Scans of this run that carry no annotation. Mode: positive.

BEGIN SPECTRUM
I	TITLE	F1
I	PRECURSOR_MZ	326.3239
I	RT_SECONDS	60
m/z,Abundance
91.053,8
95.086,8
104.079,8
109.102,10
123.117,8
155.186,8
157.029,8
173.164,10
183.211,10
187.175,11
215.196,15
227.075,8
241.136,8
244.007,8
249.105,8
249.254,7
263.894,8
267.270,19
268.279,6
269.277,8
285.279,100
286.282,31
287.282,11
303.289,34
304.295,8
311.169,8
END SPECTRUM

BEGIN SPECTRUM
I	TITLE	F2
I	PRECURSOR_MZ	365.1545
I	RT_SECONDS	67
m/z,Abundance
157.082,47
188.069,100
189.018,39
189.075,45
205.101,88
233.079,39
233.119,39
243.104,43
330.125,43
337.206,41
346.151,41
347.214,41
363.269,39
END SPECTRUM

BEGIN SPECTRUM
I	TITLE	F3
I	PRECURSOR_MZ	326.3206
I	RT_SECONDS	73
m/z,Abundance
97.107,7
109.098,8
113.123,9
137.134,7
173.159,12
205.099,8
205.178,7
229.218,5
243.023,8
247.222,7
267.267,24
285.279,100
286.279,25
287.284,13
303.289,29
304.290,6
END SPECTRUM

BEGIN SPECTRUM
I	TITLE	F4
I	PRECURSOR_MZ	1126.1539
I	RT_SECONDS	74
m/z,Abundance
119.074,7
144.079,5
146.059,18
159.089,6
188.069,100
189.075,10
196.869,6
205.096,60
205.956,6
206.097,11
392.977,6
424.808,5
453.938,5
504.989,6
647.000,6
789.997,4
791.015,5
880.661,6
889.053,6
922.017,32
923.000,5
924.046,7
END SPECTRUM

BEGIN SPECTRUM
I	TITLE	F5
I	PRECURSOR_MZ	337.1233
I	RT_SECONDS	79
m/z,Abundance
101.039,56
118.064,78
141.057,64
143.078,69
188.068,100
189.076,58
205.101,92
275.266,56
302.283,64
311.050,58
320.810,97
335.132,36
END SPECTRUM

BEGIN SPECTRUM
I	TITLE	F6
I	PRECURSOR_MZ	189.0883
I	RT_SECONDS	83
m/z,Abundance
89.040,4
91.055,3
107.057,4
114.044,4
115.054,23
116.062,4
117.057,15
118.066,23
127.054,4
128.056,4
130.055,4
141.058,4
142.065,19
143.073,10
144.048,4
144.081,14
145.083,3
145.956,4
146.060,100
147.065,7
148.066,7
160.073,3
161.051,4
170.059,9
183.074,4
END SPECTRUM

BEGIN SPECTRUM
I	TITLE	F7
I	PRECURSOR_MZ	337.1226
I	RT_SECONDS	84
m/z,Abundance
118.064,40
132.079,100
143.071,45
146.064,55
188.070,43
206.098,40
207.059,43
251.997,40
304.042,47
315.286,43
321.202,43
END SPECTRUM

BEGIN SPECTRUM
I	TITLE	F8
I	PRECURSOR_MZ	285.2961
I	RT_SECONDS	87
m/z,Abundance
93.073,40
97.099,31
99.118,34
101.057,35
103.075,100
107.088,31
109.100,42
111.083,35
111.118,42
117.092,48
130.100,32
137.135,37
139.112,57
149.129,80
163.134,32
163.157,34
173.153,48
177.143,32
179.969,34
181.160,35
183.115,38
191.186,37
201.188,34
215.206,35
233.200,32
247.240,34
261.239,38
271.230,37
END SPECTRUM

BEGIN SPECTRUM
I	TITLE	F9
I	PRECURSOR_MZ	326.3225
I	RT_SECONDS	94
m/z,Abundance
89.062,7
97.101,6
103.076,6
111.113,6
123.116,7
135.114,6
149.135,6
167.179,7
243.234,6
247.254,7
263.874,6
267.265,9
272.069,6
285.279,100
286.284,20
287.281,5
303.290,20
304.284,10
END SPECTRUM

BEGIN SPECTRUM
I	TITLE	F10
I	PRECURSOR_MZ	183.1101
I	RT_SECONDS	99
m/z,Abundance
97.969,35
113.966,40
121.065,40
125.094,46
130.045,56
137.096,35
138.050,85
141.090,56
141.955,94
157.980,40
159.967,67
161.975,42
165.090,56
170.057,50
181.085,100
END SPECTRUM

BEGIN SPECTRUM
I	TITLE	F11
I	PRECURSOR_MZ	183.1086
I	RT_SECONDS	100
m/z,Abundance
97.968,100
98.963,31
99.969,32
113.963,26
123.044,56
123.077,31
125.059,29
131.975,32
136.074,37
138.048,47
138.087,32
141.959,97
147.053,40
149.056,34
155.109,34
159.970,55
161.010,42
161.053,32
165.090,27
168.980,40
181.080,74
END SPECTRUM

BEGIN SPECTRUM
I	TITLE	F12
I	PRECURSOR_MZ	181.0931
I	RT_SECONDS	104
m/z,Abundance
97.969,35
98.971,38
113.965,33
124.049,36
134.092,38
141.959,38
147.043,24
165.057,35
165.089,100
179.066,38
END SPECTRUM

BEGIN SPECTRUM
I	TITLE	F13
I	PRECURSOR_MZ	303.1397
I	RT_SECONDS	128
m/z,Abundance
119.048,20
122.034,20
123.044,12
127.054,29
133.088,18
137.061,100
138.064,15
139.066,20
147.039,22
152.062,17
167.070,17
169.077,17
180.060,18
181.153,23
227.111,25
235.874,18
242.094,24
267.188,20
273.112,16
274.119,17
283.139,22
285.272,18
286.281,16
288.101,17
END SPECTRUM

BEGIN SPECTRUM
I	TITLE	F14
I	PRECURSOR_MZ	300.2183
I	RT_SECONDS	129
m/z,Abundance
103.077,17
105.039,8
117.090,9
122.037,14
132.101,9
133.085,39
137.059,86
145.119,9
149.060,9
151.036,9
163.045,10
168.090,8
171.097,8
177.112,21
183.879,11
193.050,9
195.122,11
207.074,9
239.112,9
239.148,19
239.233,16
255.099,15
257.248,37
259.250,13
274.014,9
275.258,12
283.176,100
284.176,22
END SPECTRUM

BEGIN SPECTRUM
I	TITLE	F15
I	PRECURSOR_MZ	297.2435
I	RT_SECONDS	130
m/z,Abundance
91.053,7
109.029,9
109.104,7
117.089,19
118.095,8
125.134,7
129.093,7
131.106,22
132.112,9
133.088,22
135.044,13
136.075,7
149.118,100
150.121,10
176.989,9
177.111,23
195.128,11
200.172,8
205.093,7
225.114,8
239.148,10
255.986,8
257.246,42
258.252,12
275.258,22
276.264,7
283.177,33
295.105,7
END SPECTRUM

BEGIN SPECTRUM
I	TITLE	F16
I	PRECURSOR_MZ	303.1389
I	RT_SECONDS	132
m/z,Abundance
94.041,6
95.041,2
113.060,2
115.051,2
115.081,3
122.036,9
129.069,3
137.060,100
138.063,16
143.119,3
149.064,2
151.041,2
152.063,7
159.086,3
170.062,4
171.093,3
187.077,3
193.066,2
199.059,3
213.090,4
226.054,3
242.079,4
247.247,3
255.077,3
261.062,3
273.113,8
274.113,3
285.275,3
END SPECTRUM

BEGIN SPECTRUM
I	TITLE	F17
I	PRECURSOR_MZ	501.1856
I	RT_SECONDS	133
m/z,Abundance
122.043,27
137.060,100
138.067,51
157.080,23
159.096,26
171.059,32
179.071,51
185.081,82
245.070,26
267.055,26
275.078,36
285.113,36
303.120,25
309.065,29
312.092,30
317.131,29
327.899,30
429.698,32
442.067,26
443.307,42
486.132,26
499.669,33
END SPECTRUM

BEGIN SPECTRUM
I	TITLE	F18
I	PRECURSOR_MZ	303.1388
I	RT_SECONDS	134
m/z,Abundance
94.040,14
95.044,5
115.053,5
122.036,23
137.060,100
138.063,10
153.071,5
155.123,5
157.134,5
159.090,5
168.092,6
169.066,6
170.062,5
171.079,5
180.079,6
181.067,5
188.065,5
189.124,6
195.035,5
213.084,5
242.125,5
251.019,5
256.151,6
265.109,6
271.082,5
273.116,12
284.146,9
285.139,5
END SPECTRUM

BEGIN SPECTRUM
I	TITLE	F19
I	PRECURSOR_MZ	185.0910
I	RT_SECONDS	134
m/z,Abundance
94.964,3
95.012,7
97.968,8
110.037,12
111.045,4
115.964,4
117.931,4
121.102,4
122.073,5
123.079,7
125.060,26
136.952,4
139.036,4
143.962,3
148.072,3
153.006,4
153.054,100
154.062,29
155.071,7
161.960,3
163.940,4
168.028,5
169.055,4
169.084,4
170.056,11
175.077,4
181.951,3
183.106,5
END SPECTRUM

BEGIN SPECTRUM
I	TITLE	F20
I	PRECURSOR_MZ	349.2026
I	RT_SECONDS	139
m/z,Abundance
110.036,9
110.071,5
125.059,18
129.073,5
139.040,20
149.059,5
152.049,5
153.054,10
160.124,5
165.070,8
170.056,7
185.081,100
186.085,13
195.097,7
199.073,5
202.075,10
211.073,25
253.088,12
254.087,5
265.120,7
270.116,6
273.067,5
275.103,10
303.086,5
311.124,7
312.133,15
313.140,5
330.219,6
END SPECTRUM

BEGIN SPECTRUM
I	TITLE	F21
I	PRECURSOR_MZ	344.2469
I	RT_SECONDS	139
m/z,Abundance
105.033,16
109.029,6
131.070,4
133.086,24
134.085,5
154.064,5
161.054,4
163.076,23
177.111,15
185.082,18
187.103,8
211.075,7
221.133,10
223.075,4
224.071,5
231.086,4
251.109,8
253.087,6
277.063,5
283.175,7
293.117,10
293.840,5
309.189,6
310.055,4
311.126,6
314.111,5
327.203,100
328.204,19
END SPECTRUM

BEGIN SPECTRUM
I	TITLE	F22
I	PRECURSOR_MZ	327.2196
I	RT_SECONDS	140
m/z,Abundance
97.105,9
103.071,7
108.967,7
109.098,12
116.070,7
121.067,7
133.085,85
134.088,10
136.077,16
143.095,8
171.827,8
177.111,38
178.118,7
195.124,19
215.072,8
221.139,15
231.177,7
239.152,16
249.257,7
267.270,15
278.117,7
283.062,7
283.179,16
285.279,100
286.283,11
303.289,23
310.178,12
325.168,7
END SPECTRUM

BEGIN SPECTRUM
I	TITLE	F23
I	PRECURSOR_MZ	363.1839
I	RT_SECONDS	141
m/z,Abundance
105.037,66
120.080,59
121.082,59
123.044,87
161.058,69
163.079,62
164.067,66
167.072,41
177.114,59
179.050,75
220.133,62
264.123,62
301.192,62
303.079,59
305.159,100
313.103,56
318.106,62
323.154,62
361.139,41
361.193,59
END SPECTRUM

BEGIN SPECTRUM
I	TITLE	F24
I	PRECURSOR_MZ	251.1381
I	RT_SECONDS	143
m/z,Abundance
124.078,100
133.965,76
161.061,80
176.040,92
205.087,88
207.137,80
233.116,80
249.089,88
END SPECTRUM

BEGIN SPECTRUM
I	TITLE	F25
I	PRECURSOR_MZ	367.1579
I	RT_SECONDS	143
m/z,Abundance
93.042,7
109.062,7
111.079,8
130.086,7
141.047,8
151.107,7
160.058,8
199.059,7
216.119,7
222.082,6
233.043,8
234.118,6
276.169,5
293.128,10
323.089,6
327.173,7
348.159,7
365.135,100
365.180,8
END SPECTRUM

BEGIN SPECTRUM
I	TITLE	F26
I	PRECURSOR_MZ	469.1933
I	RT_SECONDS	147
m/z,Abundance
106.031,45
107.053,47
112.053,36
116.073,53
137.025,40
137.060,43
140.046,68
184.076,40
208.090,41
209.075,41
213.109,100
214.116,38
217.035,38
225.081,36
241.142,41
253.118,38
254.081,41
281.139,68
283.118,92
284.112,41
284.157,41
285.099,40
288.158,81
292.097,59
340.672,36
399.114,36
406.692,36
436.214,43
END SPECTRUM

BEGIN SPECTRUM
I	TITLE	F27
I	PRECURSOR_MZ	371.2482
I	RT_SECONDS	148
m/z,Abundance
113.858,4
115.053,5
123.037,4
132.073,4
133.086,100
134.090,5
135.095,5
161.094,5
177.111,41
195.115,4
198.123,4
221.137,23
226.051,4
231.146,4
239.147,11
241.019,4
264.087,4
283.176,19
284.173,4
287.798,4
313.203,4
327.039,4
327.197,7
337.126,4
347.080,4
353.282,4
356.814,4
361.112,4
END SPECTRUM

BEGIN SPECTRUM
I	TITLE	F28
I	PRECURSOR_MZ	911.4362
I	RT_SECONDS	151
m/z,Abundance
177.132,6
202.128,6
231.089,6
248.142,5
262.088,6
265.145,12
283.159,6
287.070,5
287.120,5
445.215,5
446.215,7
449.175,8
463.232,5
467.189,100
468.193,32
469.199,8
471.260,7
485.207,5
488.577,6
492.152,5
549.224,6
771.217,9
855.712,5
END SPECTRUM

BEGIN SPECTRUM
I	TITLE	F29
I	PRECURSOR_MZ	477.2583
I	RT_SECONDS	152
m/z,Abundance
114.108,78
133.049,81
143.116,74
144.064,70
145.049,89
176.067,78
189.116,81
194.034,85
210.103,70
215.089,81
228.065,70
241.112,70
242.088,70
247.135,74
263.138,74
269.200,70
315.120,89
316.066,70
363.193,74
381.254,70
411.123,85
413.946,74
429.105,85
442.092,74
474.516,100
END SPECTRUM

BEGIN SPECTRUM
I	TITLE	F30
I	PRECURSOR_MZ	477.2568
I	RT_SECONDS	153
m/z,Abundance
89.058,35
97.029,55
107.049,32
115.039,32
131.047,58
132.053,33
133.047,100
134.055,30
147.048,30
149.059,64
149.098,33
150.075,56
189.130,39
207.068,36
210.108,32
211.035,35
212.073,32
233.117,47
241.078,36
259.079,64
275.131,47
277.093,36
329.162,68
340.148,36
374.460,38
380.098,38
434.070,38
457.248,33
END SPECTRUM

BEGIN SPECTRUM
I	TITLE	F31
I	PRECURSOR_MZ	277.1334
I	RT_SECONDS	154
m/z,Abundance
103.056,23
107.050,10
115.053,9
119.071,8
120.079,74
121.083,14
135.067,9
145.066,8
157.063,8
162.067,9
166.085,100
167.088,12
181.129,8
185.097,10
188.092,8
206.071,11
207.102,13
207.139,9
216.126,9
231.112,90
232.119,27
233.082,10
234.103,11
250.072,9
259.150,9
260.070,9
266.143,9
275.088,8
END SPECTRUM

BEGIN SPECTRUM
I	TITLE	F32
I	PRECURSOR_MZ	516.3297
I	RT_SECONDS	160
m/z,Abundance
107.051,8
107.070,7
113.062,7
119.087,8
125.057,6
129.055,7
129.971,6
136.075,7
173.074,7
177.109,11
178.997,9
189.097,7
191.090,6
195.125,8
257.137,10
282.099,7
287.141,7
294.075,7
315.148,7
317.138,8
337.213,7
349.183,7
396.652,7
426.133,6
499.273,100
500.276,26
501.295,8
502.304,6
END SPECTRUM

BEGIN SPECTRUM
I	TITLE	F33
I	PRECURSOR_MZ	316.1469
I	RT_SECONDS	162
m/z,Abundance
105.033,24
106.035,8
107.049,8
115.055,7
117.054,7
130.067,13
131.052,7
137.055,7
139.050,10
149.060,41
161.096,9
177.964,8
194.072,10
199.072,9
205.093,9
211.074,40
212.077,18
223.078,9
225.091,17
237.089,19
241.083,11
270.118,11
276.111,8
279.137,100
280.137,8
297.148,15
298.152,10
299.120,8
END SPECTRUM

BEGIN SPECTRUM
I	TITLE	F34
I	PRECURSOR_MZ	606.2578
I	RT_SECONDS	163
m/z,Abundance
143.081,46
164.078,50
241.127,43
250.120,30
253.118,43
265.140,46
266.139,57
267.158,100
277.037,57
281.132,43
294.132,39
295.153,46
295.212,50
337.100,33
351.095,41
365.135,96
393.088,41
424.132,41
449.118,46
481.146,43
538.680,43
539.751,41
570.306,41
579.267,46
586.250,52
602.712,67
603.213,80
604.302,41
END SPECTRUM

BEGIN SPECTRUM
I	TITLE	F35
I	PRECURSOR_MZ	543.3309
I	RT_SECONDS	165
m/z,Abundance
99.044,95
109.064,60
111.041,46
129.057,51
133.085,58
158.072,56
177.055,51
177.108,100
181.043,49
195.121,63
221.140,63
223.099,49
261.135,88
288.155,84
305.166,98
331.175,74
349.181,60
367.193,65
376.132,49
406.083,56
414.103,53
434.165,53
455.249,63
489.482,49
498.505,56
507.992,58
525.280,51
541.332,51
END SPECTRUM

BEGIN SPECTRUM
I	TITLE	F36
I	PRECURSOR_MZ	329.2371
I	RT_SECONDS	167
m/z,Abundance
105.034,68
115.053,44
137.073,48
143.002,42
145.102,40
149.059,72
155.099,50
158.100,52
159.099,42
168.057,44
190.074,78
195.082,40
197.086,42
215.083,40
219.075,40
223.093,46
226.075,44
247.088,46
260.144,40
279.168,42
285.109,56
285.279,40
286.284,100
287.198,40
295.133,46
311.211,42
312.191,52
327.208,46
END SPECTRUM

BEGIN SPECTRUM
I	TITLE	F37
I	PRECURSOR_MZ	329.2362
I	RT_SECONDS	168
m/z,Abundance
105.035,23
109.104,13
116.073,16
135.118,27
137.057,13
145.097,16
149.060,100
153.125,13
155.102,24
156.111,17
158.087,15
175.118,28
196.055,14
212.064,17
221.155,17
224.056,14
238.092,14
245.113,14
249.089,23
265.158,14
268.271,14
269.181,16
286.283,57
287.134,15
287.287,20
293.125,18
311.124,15
327.220,25
END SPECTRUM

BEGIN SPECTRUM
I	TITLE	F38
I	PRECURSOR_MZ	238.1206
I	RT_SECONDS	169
m/z,Abundance
103.051,100
105.067,46
106.064,46
115.055,56
117.073,61
120.082,95
121.084,49
128.063,56
133.088,46
144.079,56
151.039,54
155.080,46
158.105,63
160.998,49
163.073,88
166.088,37
167.094,49
192.102,100
193.929,46
197.070,49
203.919,68
219.062,51
219.107,51
221.152,46
END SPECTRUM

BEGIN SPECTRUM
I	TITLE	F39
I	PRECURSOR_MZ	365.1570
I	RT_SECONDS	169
m/z,Abundance
99.044,24
105.037,26
123.045,33
152.040,22
153.073,24
167.071,100
168.074,21
179.077,25
181.129,25
185.064,26
193.146,26
210.989,25
215.067,25
218.062,21
228.071,21
258.085,26
259.110,25
259.158,21
271.053,24
281.052,21
282.043,25
301.108,19
310.170,24
319.042,22
333.137,36
345.186,22
END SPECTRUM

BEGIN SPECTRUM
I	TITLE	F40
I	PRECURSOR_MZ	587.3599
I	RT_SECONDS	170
m/z,Abundance
117.095,31
121.067,32
125.026,35
125.060,31
133.085,100
135.056,31
165.049,32
167.069,33
173.082,39
177.108,39
197.083,63
217.109,35
221.142,72
239.093,56
239.152,53
243.092,32
261.132,31
287.145,43
305.163,92
331.128,41
349.186,81
376.217,32
393.230,33
411.926,36
437.228,32
499.283,41
543.305,80
544.302,33
END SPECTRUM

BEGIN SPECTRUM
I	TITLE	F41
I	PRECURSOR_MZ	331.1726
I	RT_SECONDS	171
m/z,Abundance
129.071,13
137.060,54
149.059,45
151.075,79
163.074,17
164.078,14
165.072,18
167.072,12
169.062,12
181.066,13
189.092,56
190.094,13
193.065,11
195.081,15
199.071,12
210.068,16
211.076,19
225.089,18
227.109,38
253.119,12
255.103,47
256.103,14
281.116,15
285.114,37
287.128,100
288.131,16
301.139,20
313.143,36
END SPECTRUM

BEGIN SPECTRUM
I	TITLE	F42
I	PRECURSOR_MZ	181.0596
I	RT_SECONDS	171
m/z,Abundance
97.965,26
105.033,27
107.076,24
108.023,31
121.028,24
123.007,21
123.117,26
125.061,19
125.963,31
125.999,22
132.051,24
137.022,25
138.029,35
138.055,27
153.055,100
162.984,26
169.998,27
171.068,48
END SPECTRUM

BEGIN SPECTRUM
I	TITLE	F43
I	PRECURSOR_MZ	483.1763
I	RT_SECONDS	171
m/z,Abundance
110.033,6
111.067,6
116.940,6
122.034,5
136.017,6
137.059,9
147.092,6
149.025,6
151.041,11
153.019,5
153.052,9
154.059,6
155.072,5
181.049,100
182.052,19
199.059,17
231.068,11
232.065,6
239.090,8
241.062,5
249.073,6
268.165,6
313.088,13
325.089,14
343.102,25
343.183,6
344.104,8
476.263,7
END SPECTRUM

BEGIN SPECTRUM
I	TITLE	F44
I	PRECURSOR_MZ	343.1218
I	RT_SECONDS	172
m/z,Abundance
97.029,3
105.033,6
109.031,5
110.034,2
125.024,4
130.048,3
145.046,2
153.056,3
153.069,3
155.068,6
159.119,3
163.074,16
181.049,100
182.051,12
187.082,3
199.058,8
201.053,3
219.055,3
233.094,3
237.026,4
249.170,2
261.056,3
296.100,4
299.132,3
311.099,3
315.109,3
325.094,13
341.098,4
END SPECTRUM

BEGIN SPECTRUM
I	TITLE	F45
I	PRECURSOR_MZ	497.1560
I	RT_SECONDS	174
m/z,Abundance
83.041,5
97.031,5
103.051,4
108.024,4
109.027,4
123.077,4
125.057,5
140.052,8
145.013,4
145.049,5
155.067,5
166.026,7
177.093,4
181.049,100
182.052,17
197.083,4
199.059,15
269.135,4
323.093,5
325.090,16
327.093,4
337.100,6
343.102,12
345.110,5
370.225,4
371.657,5
424.181,4
495.180,4
END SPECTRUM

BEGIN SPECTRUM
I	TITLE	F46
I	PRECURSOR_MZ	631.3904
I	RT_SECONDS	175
m/z,Abundance
113.060,23
125.061,22
131.071,26
134.087,59
137.022,28
155.070,74
177.113,39
181.050,24
215.100,27
217.105,32
220.124,24
221.133,24
224.107,22
239.075,28
239.149,43
305.156,51
327.206,22
349.184,100
368.059,22
374.172,24
393.208,30
411.224,32
421.197,24
437.236,43
464.714,27
587.326,32
606.495,23
608.598,26
END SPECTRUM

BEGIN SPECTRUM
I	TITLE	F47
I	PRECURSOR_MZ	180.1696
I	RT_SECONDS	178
m/z,Abundance
99.132,4
101.096,11
107.070,65
108.076,3
109.072,4
110.044,3
111.011,7
119.053,9
119.082,3
125.034,4
126.042,8
127.007,4
128.062,7
129.023,7
132.062,5
138.030,4
141.067,7
145.125,7
149.044,3
153.056,3
154.075,23
155.072,4
157.053,5
163.028,3
163.133,100
164.138,30
165.132,4
175.062,7
END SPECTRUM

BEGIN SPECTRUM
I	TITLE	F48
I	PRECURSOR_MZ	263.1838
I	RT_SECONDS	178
m/z,Abundance
111.012,4
123.081,2
126.041,2
137.057,2
145.017,4
145.056,2
147.010,3
149.049,2
156.072,3
157.052,2
164.029,3
173.026,2
175.065,4
182.106,100
183.110,6
184.100,5
192.092,3
201.081,2
210.066,3
217.056,4
219.091,3
222.022,2
225.105,2
227.165,5
235.062,14
237.101,3
239.099,3
261.131,5
END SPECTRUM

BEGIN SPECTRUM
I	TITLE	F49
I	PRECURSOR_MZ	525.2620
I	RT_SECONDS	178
m/z,Abundance
91.055,10
107.051,7
110.074,7
122.037,18
131.052,16
133.065,19
135.079,11
137.058,100
138.062,12
145.062,7
149.057,8
157.067,16
161.062,10
163.074,50
175.075,8
181.050,17
189.088,9
203.099,10
295.133,35
296.134,16
327.159,90
328.161,12
343.100,16
345.172,35
346.171,13
365.137,31
435.178,8
478.152,8
END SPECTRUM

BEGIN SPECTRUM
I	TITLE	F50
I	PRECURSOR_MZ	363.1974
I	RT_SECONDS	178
m/z,Abundance
91.056,6
97.027,7
117.073,6
122.036,14
129.073,10
131.050,6
133.064,18
134.087,6
135.047,6
137.060,100
138.067,12
149.056,6
158.996,6
163.075,62
164.078,9
175.073,8
182.107,6
189.085,9
197.012,7
203.103,8
222.067,7
229.087,9
240.137,6
282.092,20
291.104,7
295.131,25
327.159,39
328.156,8
END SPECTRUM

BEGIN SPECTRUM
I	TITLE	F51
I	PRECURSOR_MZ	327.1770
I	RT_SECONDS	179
m/z,Abundance
98.105,5
107.070,56
109.066,6
115.056,5
125.097,9
135.074,5
137.061,9
150.068,5
151.080,5
152.076,5
163.076,13
163.134,100
164.078,7
164.135,17
167.140,5
185.113,5
203.107,6
211.175,6
225.078,9
245.086,6
251.079,6
266.101,5
272.056,5
285.278,51
295.134,17
296.126,7
298.088,6
303.289,14
END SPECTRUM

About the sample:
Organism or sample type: Homo sapiens
Mass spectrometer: maXis
Material: skin swab
Title: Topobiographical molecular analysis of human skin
